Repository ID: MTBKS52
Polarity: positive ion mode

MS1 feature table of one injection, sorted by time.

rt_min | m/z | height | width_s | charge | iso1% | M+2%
15.38 | 715.223 | 2.7e1 | 6 | - | - | -
15.38 | 542.578 | 2.6e1 | 5 | - | - | -
15.38 | 570.596 | 2.4e1 | 7 | - | - | -
15.38 | 117.961 | 2.3e1 | 6 | - | - | -
15.38 | 480.464 | 2.2e1 | 9 | - | - | -
15.38 | 611.659 | 2.0e1 | 5 | - | - | -
15.39 | 245.892 | 4.3e1 | 4 | - | - | -
15.39 | 560.530 | 4.2e1 | 14 | - | - | -
15.39 | 156.994 | 1.7e1 | 4 | - | - | -
15.39 | 102.510 | 1.6e1 | 4 | - | - | -
15.40 | 522.512 | 5.8e1 | 8 | - | - | -
15.40 | 578.569 | 5.7e1 | 8 | - | - | -
15.40 | 552.554 | 5.5e1 | 11 | - | - | -
15.40 | 606.605 | 4.6e1 | 8 | - | - | -
15.40 | 101.014 | 3.1e1 | 4 | - | - | -
15.40 | 182.195 | 2.3e1 | 6 | - | - | -
15.40 | 156.991 | 1.6e1 | 7 | - | - | -
15.40 | 470.476 | 1.6e1 | 7 | - | - | -
15.41 | 590.574 | 5.2e1 | 7 | - | - | -
15.41 | 142.994 | 3.8e1 | 20 | - | - | -
15.41 | 520.504 | 3.2e1 | 5 | - | - | -
15.41 | 647.643 | 2.5e1 | 5 | - | - | -
15.41 | 589.552 | 2.1e1 | 6 | - | - | -
15.41 | 313.914 | 1.4e1 | 4 | - | - | -
15.42 | 550.545 | 6.0e1 | 4 | - | - | -
15.42 | 534.505 | 4.0e1 | 8 | - | - | -
15.42 | 145.958 | 3.9e1 | 6 | - | - | -
15.42 | 610.646 | 3.7e1 | 4 | - | - | -
15.42 | 593.598 | 3.3e1 | 7 | - | - | -
15.42 | 523.509 | 3.1e1 | 2 | - | - | -
15.42 | 465.267 | 6.6e1 | 10 | - | - | -
15.42 | 632.626 | 4.5e1 | 11 | - | - | -
15.42 | 335.320 | 3.9e1 | 5 | - | - | -
15.42 | 690.692 | 2.2e1 | 5 | - | - | -
15.42 | 513.544 | 1.6e1 | 8 | - | - | -
15.42 | 101.964 | 1.3e1 | 10 | - | - | -
15.43 | 538.542 | 6.5e1 | 10 | - | - | -
15.43 | 580.590 | 5.3e1 | 29 | - | - | -
15.43 | 574.553 | 4.1e1 | 10 | - | - | -
15.43 | 138.982 | 3.8e1 | 5 | - | - | -
15.43 | 526.533 | 3.6e1 | 5 | - | - | -
15.43 | 663.666 | 2.4e1 | 7 | - | - | -
15.44 | 606.611 | 5.3e1 | 4 | - | - | -
15.44 | 592.592 | 5.3e1 | 6 | - | - | -
15.44 | 588.568 | 4.5e1 | 6 | - | - | -
15.44 | 617.597 | 2.6e1 | 8 | - | - | -
15.44 | 471.273 | 1.5e1 | 7 | - | - | -
15.45 | 576.561 | 5.4e1 | 21 | - | - | -
15.45 | 580.597 | 4.8e1 | 5 | - | - | -
15.45 | 676.684 | 3.5e1 | 7 | - | - | -
15.45 | 644.617 | 3.3e1 | 11 | - | - | -
15.45 | 509.496 | 2.6e1 | 6 | - | - | -
15.45 | 601.567 | 2.3e1 | 7 | - | - | -
15.45 | 525.537 | 2.0e1 | 5 | - | - | -
15.46 | 566.572 | 5.8e1 | 14 | - | - | -
15.46 | 510.517 | 4.2e1 | 5 | 1 | 52 | -
15.46 | 646.626 | 4.1e1 | 6 | - | - | -
15.46 | 674.672 | 2.7e1 | 4 | - | - | -
15.46 | 702.702 | 2.4e1 | 4 | - | - | -
15.46 | 532.504 | 2.3e1 | 6 | - | - | -
15.46 | 704.708 | 2.1e1 | 3 | - | - | -
15.46 | 244.892 | 1.8e1 | 4 | - | - | -
15.46 | 667.686 | 1.4e1 | 4 | - | - | -
15.47 | 636.654 | 4.3e1 | 4 | - | - | -
15.47 | 546.509 | 3.9e1 | 8 | - | - | -
15.47 | 496.494 | 3.9e1 | 2 | - | - | -
15.47 | 630.599 | 3.7e1 | 4 | - | - | -
15.47 | 624.661 | 3.6e1 | 6 | - | - | -
15.47 | 672.663 | 3.3e1 | 8 | - | - | -
15.47 | 628.577 | 3.1e1 | 4 | - | - | -
15.47 | 518.475 | 2.9e1 | 5 | - | - | -
15.47 | 678.695 | 2.3e1 | 3 | - | - | -
15.47 | 629.590 | 2.0e1 | 8 | - | - | -
15.47 | 543.224 | 1.6e1 | 4 | - | - | -
15.47 | 110.023 | 1.5e1 | 6 | - | - | -
15.47 | 182.971 | 6.1e1 | 5 | - | - | -
15.47 | 482.467 | 3.3e1 | 4 | - | - | -
15.47 | 649.658 | 2.4e1 | 5 | - | - | -
15.47 | 716.711 | 2.1e1 | 5 | - | - | -
15.47 | 470.489 | 1.7e1 | 3 | - | - | -
15.47 | 103.956 | 1.6e1 | 5 | - | - | -
15.48 | 447.260 | 5.0e1 | 2 | - | - | -
15.48 | 223.996 | 4.6e1 | 16 | - | - | -
15.48 | 666.698 | 3.1e1 | 5 | - | - | -
15.48 | 672.650 | 2.9e1 | 5 | - | - | -
15.48 | 498.511 | 2.9e1 | 7 | - | - | -
15.48 | 675.664 | 2.0e1 | 7 | - | - | -
15.48 | 657.626 | 1.7e1 | 5 | - | - | -
15.48 | 137.972 | 1.4e1 | 7 | - | - | -
15.48 | 456.456 | 1.4e1 | 3 | - | - | -
15.49 | 606.602 | 5.5e1 | 3 | - | - | -
15.49 | 604.596 | 5.5e1 | 7 | - | - | -
15.49 | 522.518 | 4.8e1 | 6 | - | - | -
15.49 | 245.884 | 4.7e1 | 4 | - | - | -
15.49 | 338.349 | 4.4e1 | 4 | - | - | -
15.49 | 602.579 | 4.2e1 | 7 | - | - | -
15.49 | 638.672 | 4.0e1 | 9 | - | - | -
15.49 | 596.619 | 3.6e1 | 4 | - | - | -
15.49 | 549.534 | 3.5e1 | 4 | - | - | -
15.49 | 532.489 | 2.9e1 | 7 | - | - | -
15.49 | 645.617 | 2.5e1 | 4 | - | - | -
15.49 | 478.440 | 1.7e1 | 10 | - | - | -
15.50 | 582.609 | 4.5e1 | 5 | - | - | -
15.50 | 506.474 | 3.3e1 | 5 | - | - | -
15.50 | 595.604 | 2.9e1 | 3 | - | - | -
15.50 | 686.670 | 2.7e1 | 4 | - | - | -
15.51 | 465.275 | 5.2e1 | 7 | - | - | -
15.51 | 636.643 | 4.8e1 | 3 | - | - | -
15.51 | 522.509 | 4.6e1 | 4 | - | - | -
15.51 | 526.545 | 4.3e1 | 9 | - | - | -
15.51 | 660.643 | 3.8e1 | 3 | - | - | -
15.51 | 551.536 | 3.5e1 | 6 | - | - | -
15.51 | 494.482 | 3.3e1 | 11 | - | - | -
15.51 | 542.568 | 2.7e1 | 6 | - | - | -
15.51 | 547.511 | 2.3e1 | 14 | - | - | -
15.51 | 313.908 | 1.4e1 | 6 | - | - | -
15.52 | 632.620 | 4.7e1 | 7 | - | - | -
15.52 | 512.531 | 3.9e1 | 5 | - | - | -
15.52 | 621.619 | 3.7e1 | 6 | - | - | -
15.52 | 664.684 | 3.2e1 | 3 | 1 | 57 | -
15.52 | 528.557 | 2.2e1 | 10 | - | - | -
15.52 | 680.724 | 2.1e1 | 6 | - | - | -
15.52 | 102.510 | 1.4e1 | 16 | - | - | -
15.53 | 334.320 | 7.2e1 | 5 | - | - | -
15.53 | 357.267 | 1.7e1 | 4 | - | - | -
15.53 | 927.249 | 1.7e1 | 7 | - | - | -
15.53 | 540.553 | 5.5e1 | 16 | - | - | -
15.53 | 634.640 | 4.9e1 | 11 | - | - | -
15.53 | 510.506 | 4.7e1 | 8 | - | - | -
15.53 | 660.663 | 4.7e1 | 6 | - | - | -
15.53 | 693.704 | 2.0e1 | 4 | - | - | -
15.53 | 700.677 | 2.0e1 | 5 | - | - | -
15.53 | 470.478 | 1.6e1 | 4 | - | - | -
15.54 | 650.668 | 5.6e1 | 8 | - | - | -
15.54 | 586.538 | 3.1e1 | 4 | - | - | -
15.54 | 317.293 | 2.1e1 | 3 | - | - | -
15.54 | 137.966 | 1.2e1 | 9 | - | - | -
15.55 | 505.259 | 5.3e1 | 4 | 1 | 26 | -
15.55 | 648.647 | 5.1e1 | 9 | - | - | -
15.55 | 186.985 | 4.4e1 | 8 | - | - | -
15.55 | 591.578 | 3.7e1 | 4 | - | - | -
15.55 | 619.601 | 3.5e1 | 6 | - | - | -
15.55 | 537.538 | 3.3e1 | 7 | - | - | -
15.55 | 631.609 | 2.7e1 | 6 | - | - | -
15.55 | 518.484 | 2.6e1 | 2 | - | - | -
15.55 | 117.962 | 2.1e1 | 9 | - | - | -
15.55 | 480.461 | 1.9e1 | 4 | - | - | -
15.55 | 167.991 | 1.3e1 | 10 | - | - | -
15.56 | 512.521 | 3.7e1 | 5 | - | - | -
15.56 | 673.659 | 2.3e1 | 7 | - | - | -
15.56 | 615.552 | 2.2e1 | 4 | - | - | -
15.57 | 496.483 | 3.2e1 | 2 | - | - | -
15.57 | 449.281 | 2.5e1 | 7 | - | - | -
15.57 | 504.465 | 2.1e1 | 6 | - | - | -
15.57 | 110.020 | 1.9e1 | 8 | - | - | -
15.57 | 442.438 | 1.5e1 | 4 | - | - | -
15.58 | 604.586 | 5.3e1 | 6 | - | - | -
15.58 | 620.622 | 5.3e1 | 16 | - | - | -
15.58 | 534.511 | 4.1e1 | 9 | - | - | -
15.58 | 549.530 | 2.7e1 | 13 | - | - | -
15.58 | 314.284 | 2.7e1 | 5 | - | - | -
15.58 | 663.658 | 2.7e1 | 4 | - | - | -
15.58 | 651.661 | 2.4e1 | 6 | - | - | -
15.58 | 521.494 | 2.2e1 | 6 | - | - | -
15.58 | 103.961 | 2.1e1 | 6 | - | - | -
15.58 | 448.260 | 1.3e1 | 3 | - | - | -
15.58 | 708.727 | 1.3e1 | 4 | - | - | -
15.58 | 149.030 | 1.2e1 | 4 | - | - | -
15.58 | 596.615 | 5.0e1 | 7 | - | - | -
15.58 | 567.582 | 3.6e1 | 16 | - | - | -
15.58 | 633.628 | 3.0e1 | 5 | - | - | -
15.58 | 690.699 | 2.8e1 | 5 | - | - | -
15.58 | 643.603 | 2.5e1 | 5 | - | - | -
15.58 | 561.539 | 2.3e1 | 4 | - | - | -
15.58 | 687.668 | 1.9e1 | 4 | - | - | -
15.58 | 927.261 | 1.8e1 | 3 | - | - | -
15.58 | 256.920 | 1.6e1 | 6 | - | - | -
15.58 | 587.541 | 1.6e1 | 5 | - | - | -
15.58 | 732.746 | 1.4e1 | 5 | - | - | -
15.59 | 610.644 | 4.0e1 | 4 | - | - | -
15.59 | 245.886 | 3.8e1 | 5 | - | - | -
15.59 | 645.617 | 2.5e1 | 4 | - | - | -
15.59 | 513.527 | 1.8e1 | 7 | - | - | -
15.59 | 575.397 | 1.4e1 | 5 | - | - | -
15.60 | 624.646 | 5.0e1 | 14 | - | - | -
15.60 | 505.265 | 4.9e1 | 9 | - | - | -
15.60 | 602.578 | 4.4e1 | 6 | - | - | -
15.60 | 556.574 | 3.5e1 | 5 | - | - | -
15.60 | 165.992 | 3.1e1 | 4 | - | - | -
15.60 | 555.584 | 2.7e1 | 8 | - | - | -
15.60 | 639.681 | 2.0e1 | 2 | - | - | -
15.60 | 399.305 | 1.7e1 | 5 | - | - | -
15.61 | 576.556 | 6.9e1 | 5 | - | - | -
15.61 | 540.561 | 5.8e1 | 11 | - | - | -
15.61 | 548.522 | 4.6e1 | 7 | - | - | -
15.61 | 186.989 | 4.5e1 | 3 | - | - | -
15.61 | 478.448 | 2.0e1 | 4 | - | - | -
15.61 | 668.615 | 1.9e1 | 6 | - | - | -
15.61 | 556.469 | 1.8e1 | 5 | - | - | -
15.61 | 136.025 | 1.7e1 | 10 | - | - | -
15.61 | 494.836 | 1.5e1 | 3 | - | - | -
15.62 | 635.648 | 3.6e1 | 5 | - | - | -
15.62 | 498.520 | 3.5e1 | 5 | - | - | -
15.62 | 623.633 | 2.9e1 | 6 | - | - | -
15.62 | 655.586 | 1.5e1 | 5 | - | - | -
15.63 | 550.543 | 7.3e1 | 13 | - | - | -
15.63 | 595.610 | 3.2e1 | 5 | - | - | -
15.64 | 634.636 | 5.3e1 | 8 | - | - | -
15.64 | 672.653 | 3.5e1 | 5 | - | - | -
15.64 | 597.618 | 2.8e1 | 6 | - | - | -
15.64 | 601.553 | 2.4e1 | 7 | - | - | -
15.64 | 527.548 | 2.0e1 | 12 | - | - | -
15.64 | 730.721 | 1.8e1 | 4 | - | - | -
15.64 | 487.386 | 1.4e1 | 7 | - | - | -
15.64 | 588.560 | 6.2e1 | 21 | 1 | 53 | -
15.64 | 537.526 | 3.8e1 | 11 | - | - | -
15.64 | 621.626 | 3.6e1 | 7 | - | - | -
15.64 | 569.591 | 3.0e1 | 4 | - | - | -
15.64 | 677.687 | 2.2e1 | 10 | - | - | -
15.64 | 696.671 | 1.8e1 | 8 | - | - | -
15.64 | 671.640 | 1.6e1 | 6 | - | - | -
15.64 | 286.917 | 1.4e1 | 13 | - | - | -
15.65 | 590.576 | 6.6e1 | 17 | - | - | -
15.65 | 243.888 | 6.3e1 | 2 | - | - | -
15.65 | 112.520 | 6.3e1 | 18 | - | - | -
15.65 | 407.340 | 5.6e1 | 5 | - | - | -
15.65 | 534.511 | 5.2e1 | 4 | 1 | 46 | -
15.65 | 520.500 | 3.8e1 | 18 | - | - | -
15.65 | 555.574 | 2.7e1 | 4 | - | - | -
15.65 | 615.578 | 2.2e1 | 6 | - | - | -
15.65 | 137.970 | 2.0e1 | 5 | - | - | -
15.65 | 424.373 | 1.6e1 | 6 | - | - | -
15.65 | 117.967 | 1.3e1 | 9 | - | - | -
15.65 | 623.404 | 1.2e1 | 4 | - | - | -
15.66 | 144.986 | 6.8e1 | 40 | - | - | -
15.66 | 636.649 | 6.1e1 | 8 | - | - | -
15.66 | 534.518 | 5.1e1 | 10 | - | - | -
15.66 | 560.527 | 4.5e1 | 16 | - | - | -
15.66 | 664.679 | 4.2e1 | 10 | - | - | -
15.66 | 563.542 | 3.4e1 | 8 | - | - | -
15.66 | 598.632 | 2.5e1 | 3 | - | - | -
15.66 | 142.995 | 2.5e1 | 10 | - | - | -
15.66 | 513.535 | 2.3e1 | 3 | - | - | -
15.66 | 380.343 | 2.3e1 | 6 | - | - | -
15.66 | 456.465 | 2.0e1 | 4 | - | - | -
15.66 | 103.956 | 2.0e1 | 6 | - | - | -
15.66 | 687.669 | 1.8e1 | 5 | - | - | -
15.66 | 110.023 | 1.6e1 | 5 | - | - | -
15.67 | 182.968 | 5.3e1 | 12 | - | - | -
15.67 | 525.528 | 2.9e1 | 13 | - | - | -
15.67 | 561.527 | 2.9e1 | 9 | - | - | -
15.67 | 694.684 | 2.8e1 | 4 | - | - | -
15.67 | 659.633 | 2.5e1 | 7 | - | - | -
15.67 | 114.018 | 2.3e1 | 3 | - | - | -
15.67 | 714.694 | 2.3e1 | 3 | - | - | -
15.68 | 568.588 | 6.4e1 | 8 | - | - | -
15.68 | 614.558 | 3.8e1 | 5 | - | - | -
15.68 | 532.495 | 2.9e1 | 7 | - | - | -
15.68 | 244.890 | 1.6e1 | 8 | - | - | -
15.69 | 522.517 | 5.7e1 | 10 | 1 | 44 | -
15.69 | 593.593 | 4.9e1 | 21 | - | - | -
15.69 | 638.664 | 4.2e1 | 5 | - | - | -
15.69 | 508.287 | 3.3e1 | 9 | - | - | -
15.69 | 357.273 | 1.7e1 | 9 | - | - | -
15.69 | 528.432 | 1.7e1 | 4 | - | - | -
15.69 | 337.279 | 1.4e1 | 3 | - | - | -
15.69 | 602.567 | 4.8e1 | 3 | - | - | -
15.69 | 637.659 | 3.4e1 | 17 | - | - | -
15.69 | 429.409 | 3.1e1 | 9 | - | - | -
15.69 | 284.926 | 3.0e1 | 4 | - | - | -
15.69 | 698.668 | 2.8e1 | 5 | - | - | -
15.69 | 514.553 | 2.1e1 | 4 | - | - | -
15.69 | 136.023 | 1.3e1 | 5 | - | - | -
15.69 | 101.972 | 1.2e1 | 8 | - | - | -
15.70 | 606.611 | 7.3e1 | 13 | - | - | -
15.70 | 562.543 | 6.5e1 | 43 | - | - | -
15.70 | 582.605 | 5.9e1 | 8 | - | - | -
15.70 | 610.636 | 5.1e1 | 3 | - | - | -
15.70 | 630.613 | 5.1e1 | 12 | - | - | -
15.70 | 674.663 | 4.7e1 | 5 | - | - | -
15.70 | 663.664 | 3.3e1 | 7 | - | - | -
15.70 | 556.586 | 3.0e1 | 3 | - | - | -
15.70 | 100.960 | 2.1e1 | 5 | - | - | -
15.70 | 408.351 | 2.1e1 | 7 | - | - | -
15.70 | 665.701 | 2.1e1 | 3 | - | - | -
15.70 | 485.295 | 2.0e1 | 6 | - | - | -
15.70 | 102.131 | 1.8e1 | 14 | - | - | -
15.70 | 641.581 | 1.7e1 | 4 | - | - | -
15.71 | 554.572 | 6.9e1 | 18 | - | - | -
15.71 | 688.685 | 3.2e1 | 4 | - | - | -
15.71 | 649.649 | 2.7e1 | 4 | - | - | -
15.71 | 101.013 | 2.6e1 | 18 | - | - | -
15.71 | 521.487 | 2.3e1 | 5 | - | - | -
15.71 | 712.673 | 2.0e1 | 7 | - | - | -
15.72 | 524.528 | 6.7e1 | 21 | - | - | -
15.72 | 605.592 | 4.1e1 | 3 | - | - | -
15.72 | 660.655 | 4.1e1 | 7 | - | - | -
15.72 | 498.504 | 3.9e1 | 4 | - | - | -
15.72 | 183.971 | 1.4e1 | 5 | - | - | -
15.73 | 636.656 | 7.1e1 | 8 | - | - | -
15.73 | 632.629 | 5.4e1 | 5 | - | - | -
15.73 | 586.539 | 3.5e1 | 4 | - | - | -
15.73 | 698.657 | 2.4e1 | 9 | - | - | -
15.73 | 467.301 | 2.1e1 | 5 | - | - | -
15.74 | 540.554 | 5.9e1 | 5 | - | - | -
15.74 | 610.624 | 5.2e1 | 3 | - | - | -
15.74 | 591.588 | 4.1e1 | 8 | - | - | -
15.74 | 563.535 | 3.4e1 | 6 | - | - | -
15.74 | 703.711 | 2.1e1 | 7 | - | - | -
15.75 | 510.503 | 5.2e1 | 5 | - | - | -
15.75 | 508.492 | 4.6e1 | 11 | 1 | 49 | -
15.75 | 186.985 | 3.8e1 | 17 | - | - | -
15.75 | 245.885 | 3.3e1 | 12 | - | - | -
15.75 | 675.662 | 2.2e1 | 4 | - | - | -
15.75 | 692.710 | 3.9e1 | 8 | - | - | -
15.75 | 595.606 | 3.7e1 | 7 | - | - | -
15.75 | 690.690 | 3.4e1 | 7 | - | - | -
15.75 | 639.660 | 2.6e1 | 5 | - | - | -
15.75 | 165.997 | 2.4e1 | 8 | - | - | -
15.76 | 576.563 | 6.5e1 | 11 | - | - | -
15.76 | 536.526 | 6.5e1 | 45 | - | - | -
15.76 | 632.620 | 6.3e1 | 9 | - | - | -
15.76 | 553.564 | 4.6e1 | 16 | - | - | -
15.76 | 245.892 | 3.4e1 | 6 | - | - | -
15.76 | 137.968 | 1.5e1 | 2 | - | - | -
15.77 | 618.602 | 7.0e1 | 7 | - | - | -
15.77 | 554.568 | 6.9e1 | 5 | - | - | -
15.77 | 602.573 | 5.1e1 | 4 | - | - | -
15.77 | 574.548 | 5.0e1 | 17 | - | - | -
15.77 | 603.577 | 3.3e1 | 4 | - | - | -
15.77 | 523.508 | 3.0e1 | 9 | - | - | -
15.77 | 927.253 | 2.1e1 | 5 | - | - | -
15.77 | 529.252 | 1.9e1 | 3 | - | - | -
15.77 | 110.020 | 1.6e1 | 7 | - | - | -
15.78 | 551.539 | 4.3e1 | 17 | - | - | -
15.78 | 146.981 | 3.2e1 | 4 | - | - | -
15.78 | 572.510 | 3.1e1 | 5 | - | - | -
15.78 | 645.629 | 3.0e1 | 8 | - | - | -
15.78 | 136.027 | 1.3e1 | 4 | - | - | -
15.78 | 100.959 | 1.3e1 | 4 | - | - | -
15.79 | 621.634 | 3.7e1 | 9 | - | - | -
15.79 | 686.660 | 3.6e1 | 8 | - | - | -
15.79 | 539.539 | 3.2e1 | 6 | - | - | -
15.79 | 528.552 | 2.1e1 | 7 | - | - | -
15.80 | 596.624 | 6.0e1 | 16 | - | - | -
15.80 | 624.655 | 4.8e1 | 4 | - | - | -
15.80 | 471.268 | 2.1e1 | 6 | - | - | -
15.80 | 542.461 | 2.0e1 | 3 | - | - | -
15.80 | 438.405 | 1.6e1 | 3 | - | - | -
15.80 | 422.189 | 1.6e1 | 3 | - | - | -
15.80 | 607.432 | 5.3e1 | 3 | 1 | 49 | -
15.80 | 600.559 | 4.7e1 | 8 | - | - | -
15.80 | 637.402 | 3.4e1 | 5 | - | - | -
15.80 | 575.535 | 3.3e1 | 5 | - | - | -
15.80 | 701.695 | 2.1e1 | 5 | - | - | -
15.80 | 742.719 | 1.9e1 | 6 | - | - | -
15.80 | 453.790 | 1.7e1 | 4 | - | - | -
15.80 | 483.490 | 1.4e1 | 4 | - | - | -
15.81 | 662.668 | 5.4e1 | 18 | - | - | -
15.81 | 570.502 | 2.9e1 | 5 | - | - | -
15.81 | 655.623 | 2.4e1 | 5 | - | - | -
15.81 | 470.487 | 2.0e1 | 10 | - | - | -
15.82 | 182.969 | 4.1e1 | 19 | - | - | -
15.82 | 539.551 | 3.7e1 | 7 | - | - | -
15.82 | 668.653 | 3.0e1 | 5 | - | - | -
15.82 | 506.473 | 2.7e1 | 7 | - | - | -
15.82 | 492.458 | 2.2e1 | 15 | - | - | -
15.82 | 541.554 | 2.2e1 | 3 | - | - | -
15.82 | 597.496 | 1.9e1 | 4 | - | - | -
15.83 | 614.565 | 4.3e1 | 7 | - | - | -
15.83 | 605.593 | 4.3e1 | 5 | - | - | -
15.83 | 625.634 | 3.5e1 | 7 | - | - | -
15.83 | 413.271 | 3.1e1 | 6 | - | - | -
15.83 | 651.684 | 2.9e1 | 6 | - | - | -
15.83 | 716.714 | 2.8e1 | 5 | - | - | -
15.83 | 680.712 | 2.5e1 | 4 | - | - | -
15.83 | 746.567 | 1.6e1 | 6 | - | - | -
15.84 | 602.576 | 5.3e1 | 5 | - | - | -
15.84 | 113.017 | 4.7e1 | 9 | - | - | -
15.84 | 615.575 | 3.4e1 | 9 | - | - | -
15.84 | 494.481 | 2.6e1 | 7 | - | - | -
15.84 | 533.491 | 2.4e1 | 11 | - | - | -
15.84 | 408.357 | 1.9e1 | 3 | - | - | -
15.85 | 688.689 | 3.3e1 | 9 | - | - | -
15.85 | 555.576 | 3.1e1 | 10 | - | - | -
15.85 | 569.586 | 3.0e1 | 5 | - | - | -
15.85 | 545.497 | 2.2e1 | 4 | - | - | -
15.85 | 724.665 | 2.0e1 | 5 | - | - | -
15.85 | 495.488 | 1.9e1 | 3 | - | - | -
15.86 | 591.572 | 5.5e1 | 7 | - | - | -
15.86 | 617.586 | 4.3e1 | 10 | - | - | -
15.86 | 678.693 | 4.2e1 | 13 | - | - | -
15.86 | 715.214 | 2.5e1 | 13 | - | - | -
15.86 | 698.663 | 2.3e1 | 7 | - | - | -
15.86 | 468.452 | 2.0e1 | 3 | - | - | -
15.86 | 727.679 | 1.3e1 | 5 | - | - | -
15.86 | 537.534 | 3.7e1 | 5 | - | - | -
15.87 | 568.594 | 6.8e1 | 7 | - | - | -
15.87 | 650.670 | 5.8e1 | 13 | - | - | -
15.87 | 522.513 | 5.2e1 | 10 | - | - | -
